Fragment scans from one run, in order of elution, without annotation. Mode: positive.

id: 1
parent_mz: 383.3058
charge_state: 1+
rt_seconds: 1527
productMz: [366.4055, 341.4249, 328.3268, 327.3357, 309.3682, 261.3028, 257.3097, 155.1496, 138.1738]
relInt: [83, 43, 42, 999, 117, 69, 68, 50, 72]

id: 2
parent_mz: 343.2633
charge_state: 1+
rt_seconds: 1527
productMz: [287.3134, 217.7923, 217.1781, 189.2147]
relInt: [911, 137, 999, 126]

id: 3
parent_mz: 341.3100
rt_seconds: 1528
productMz: [325.2767, 285.3485, 283.2778, 282.2955, 280.7646, 269.1163, 220.8385]
relInt: [157, 999, 163, 321, 300, 107, 112]

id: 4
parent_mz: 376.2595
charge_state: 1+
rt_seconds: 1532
productMz: [359.3615, 358.4449, 341.3800, 331.3975, 320.3106, 319.3756, 316.3036, 302.3641, 293.3477, 292.3173, 261.2353, 231.2831, 209.2666, 191.2020, 165.1433, 145.1169]
relInt: [174, 999, 51, 156, 165, 58, 48, 152, 189, 71, 45, 54, 62, 57, 48, 143]

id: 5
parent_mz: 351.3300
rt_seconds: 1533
productMz: [295.2481, 281.3447, 267.3360, 263.3107, 240.1319, 229.2921, 211.2611, 181.2265, 179.2317, 163.1678, 149.1611, 135.1315, 123.1264, 109.1287]
relInt: [831, 306, 326, 270, 276, 416, 280, 205, 266, 320, 492, 237, 963, 999]

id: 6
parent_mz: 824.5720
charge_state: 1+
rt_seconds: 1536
productMz: [807.7625, 806.8601, 487.4939, 431.4222, 227.2418, 171.1384]
relInt: [529, 90, 41, 52, 999, 193]

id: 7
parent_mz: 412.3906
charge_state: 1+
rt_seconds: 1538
productMz: [404.3192, 396.2387, 395.4249, 377.4448, 356.3966, 352.3205, 348.8543, 333.1464, 322.7674, 301.3426, 285.7114, 171.2095]
relInt: [66, 65, 936, 163, 999, 282, 76, 56, 62, 88, 55, 59]

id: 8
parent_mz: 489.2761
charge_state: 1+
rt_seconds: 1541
productMz: [471.4580, 433.3349, 415.3495, 359.2450]
relInt: [258, 999, 122, 60]

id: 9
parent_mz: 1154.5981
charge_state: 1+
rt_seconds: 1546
productMz: [1138.0477, 1137.1791, 1124.0922, 1108.1782, 1097.1227, 1096.4100, 1095.3848, 1067.8810, 1051.8790, 1043.0718, 1042.1086, 1023.0258, 941.9347, 941.0674, 939.0759, 938.2206, 906.9313, 899.1007, 877.1294, 867.7428, 820.6929, 798.4359, 785.8284, 783.8108, 650.7108, 500.4770, 374.4471, 367.8028]
relInt: [999, 453, 369, 390, 291, 303, 250, 450, 148, 341, 515, 292, 140, 298, 155, 209, 137, 248, 230, 249, 200, 160, 215, 260, 168, 182, 141, 140]

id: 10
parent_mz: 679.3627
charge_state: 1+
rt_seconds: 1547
productMz: [662.6622, 661.6915, 660.7334, 647.7471, 643.6337, 633.7819, 632.7162, 623.6428, 622.7021, 621.4881, 619.7242, 618.7357, 616.7397, 615.6772, 605.7584, 604.6755, 603.6428, 587.7028, 574.6963, 567.6152, 566.5876, 565.4309, 558.6786, 505.6106, 491.5853, 423.3699, 184.9932, 184.1274]
relInt: [301, 827, 188, 230, 61, 87, 153, 347, 109, 382, 125, 51, 69, 57, 79, 71, 62, 55, 80, 492, 174, 51, 71, 78, 88, 89, 100, 999]

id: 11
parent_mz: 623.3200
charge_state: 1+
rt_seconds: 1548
productMz: [567.4424, 566.4694, 565.5018]
relInt: [615, 999, 134]

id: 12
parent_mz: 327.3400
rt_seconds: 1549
productMz: [309.3758, 271.3269, 257.3181, 251.1193, 243.2352, 229.2409, 215.2317, 201.2197]
relInt: [999, 82, 52, 173, 535, 72, 55, 104]

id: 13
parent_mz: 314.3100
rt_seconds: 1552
productMz: [296.2947, 257.2470, 109.1013, 95.0856]
relInt: [999, 45, 48, 55]

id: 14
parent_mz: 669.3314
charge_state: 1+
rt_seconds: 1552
productMz: [669.3318, 613.2693, 557.2068, 369.1828, 313.1200, 301.1565, 181.0260]
relInt: [420, 999, 342, 714, 74, 89, 105]

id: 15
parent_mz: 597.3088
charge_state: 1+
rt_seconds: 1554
productMz: [588.5887, 580.5190, 579.5776, 578.6649, 565.6418, 564.5273, 561.6423, 553.6573, 552.6483, 541.4231, 540.6282, 539.6414, 538.6011, 537.5653, 536.6413, 534.6844, 533.8307, 523.7324, 521.6434, 509.7118, 499.7076, 498.6541, 495.5803, 494.6040, 485.5653, 467.5281, 391.4547, 340.4015]
relInt: [91, 194, 999, 623, 94, 70, 153, 94, 112, 809, 222, 366, 126, 316, 117, 150, 276, 142, 169, 95, 91, 73, 111, 80, 99, 83, 118, 176]

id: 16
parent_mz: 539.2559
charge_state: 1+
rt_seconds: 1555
productMz: [284.2667, 283.2633, 231.0779, 175.0154, 159.0805, 131.0856, 107.0493]
relInt: [103, 113, 120, 223, 999, 110, 402]

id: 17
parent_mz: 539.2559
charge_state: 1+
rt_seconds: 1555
productMz: [522.5235, 521.5975, 520.7650, 483.3456, 253.1787, 231.1432, 175.1089, 159.1314]
relInt: [314, 534, 95, 999, 165, 286, 107, 371]

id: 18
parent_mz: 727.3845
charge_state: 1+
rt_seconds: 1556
productMz: [669.7128, 669.3304, 667.4069, 613.2677, 606.5538, 557.2062, 544.4009, 543.4888, 543.3997, 515.5432, 369.1826, 310.2829, 184.0733, 146.9816, 140.1427, 138.1286]
relInt: [41, 999, 79, 719, 50, 110, 178, 103, 388, 44, 259, 46, 321, 145, 46, 49]

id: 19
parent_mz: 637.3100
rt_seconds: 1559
productMz: [637.3049, 581.2424, 525.1804, 393.0862]
relInt: [281, 999, 250, 73]

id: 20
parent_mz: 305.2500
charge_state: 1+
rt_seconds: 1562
productMz: [287.3095, 249.0249, 247.1750, 217.2162, 205.1265, 203.7597, 203.1307, 191.1823, 179.2060, 175.1581, 165.1965, 163.1585, 151.1459, 149.1643, 138.9827, 135.0823]
relInt: [999, 78, 83, 236, 56, 55, 323, 51, 87, 386, 356, 149, 197, 213, 41, 439]

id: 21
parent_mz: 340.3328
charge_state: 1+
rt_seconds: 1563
productMz: [323.9622, 323.3255, 278.9081, 265.3173, 252.3099, 234.8976, 228.2907, 212.2000, 165.2018, 149.1614, 123.1497]
relInt: [117, 999, 137, 151, 136, 114, 173, 133, 183, 211, 349]

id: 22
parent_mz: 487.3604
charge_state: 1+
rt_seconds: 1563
productMz: [470.4033, 469.5673, 468.5738, 444.4251, 443.4460, 431.4324, 430.5115, 428.7085, 423.4861, 365.3763, 361.3870, 360.4047]
relInt: [167, 999, 382, 66, 144, 361, 118, 52, 59, 73, 167, 432]

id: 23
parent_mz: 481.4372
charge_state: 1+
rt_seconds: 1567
productMz: [464.4780, 463.5451, 435.5208, 425.4500, 424.5069, 423.4676, 421.4659, 407.4776, 359.3868]
relInt: [129, 999, 97, 226, 49, 117, 122, 118, 55]

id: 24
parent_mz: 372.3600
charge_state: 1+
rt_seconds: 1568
productMz: [356.2245, 354.4367, 344.4083, 336.3262, 331.3632, 330.1486, 325.6696, 316.3283, 315.3799, 314.3035, 313.3540, 259.3193, 246.2991, 217.1763, 204.0210]
relInt: [217, 999, 47, 52, 58, 64, 50, 398, 71, 59, 58, 42, 47, 71, 50]

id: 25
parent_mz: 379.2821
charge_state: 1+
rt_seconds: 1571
productMz: [362.2508, 324.0895, 323.3755, 295.3416, 257.2115, 123.1390]
relInt: [214, 85, 999, 49, 60, 73]

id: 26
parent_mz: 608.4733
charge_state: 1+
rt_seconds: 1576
productMz: [591.5155, 590.5107, 561.5065, 560.5013, 505.4541, 504.4507, 496.3932, 495.3893, 488.4529, 487.4478, 475.4433, 474.4405, 453.3910, 383.2638, 309.2790, 133.0860]
relInt: [69, 108, 103, 91, 43, 75, 169, 187, 46, 41, 109, 194, 61, 47, 999, 48]

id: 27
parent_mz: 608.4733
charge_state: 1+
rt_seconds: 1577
productMz: [592.3486, 591.6406, 590.7866, 589.8483, 561.7279, 560.7163, 496.5923, 495.5813]
relInt: [52, 999, 213, 43, 60, 75, 159, 340]

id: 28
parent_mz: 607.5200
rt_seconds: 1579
productMz: [590.7296, 589.7430, 560.7217, 504.6742, 495.5925, 474.6734, 453.5569, 383.4256]
relInt: [371, 110, 223, 149, 999, 214, 68, 116]

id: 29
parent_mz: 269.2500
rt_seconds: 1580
productMz: [254.1909, 252.3114, 241.1692, 233.9818, 227.2195, 213.2068, 209.2324, 199.1832, 197.2399, 195.9111, 181.1218, 165.8360, 165.1220, 163.2143, 149.1769, 139.0885, 126.0541, 121.1590, 107.1073]
relInt: [181, 562, 165, 270, 999, 664, 768, 274, 139, 105, 388, 111, 203, 636, 292, 122, 222, 195, 95]

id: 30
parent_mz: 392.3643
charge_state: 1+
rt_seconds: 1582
productMz: [375.3070, 374.4362, 373.4553, 364.4242, 336.3771, 335.4140, 280.3387, 279.3511, 149.0715]
relInt: [155, 999, 84, 61, 305, 116, 96, 53, 71]

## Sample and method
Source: Homo sapiens
Acquired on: LTQ Orbitrap Velos
Preparation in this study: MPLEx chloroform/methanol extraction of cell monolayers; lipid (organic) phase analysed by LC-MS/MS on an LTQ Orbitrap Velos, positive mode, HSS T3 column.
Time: 48 h
Treatment: icMERS-CoV infection
Method: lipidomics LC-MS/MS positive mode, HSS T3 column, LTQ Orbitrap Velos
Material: primary human airway epithelial cells
Project: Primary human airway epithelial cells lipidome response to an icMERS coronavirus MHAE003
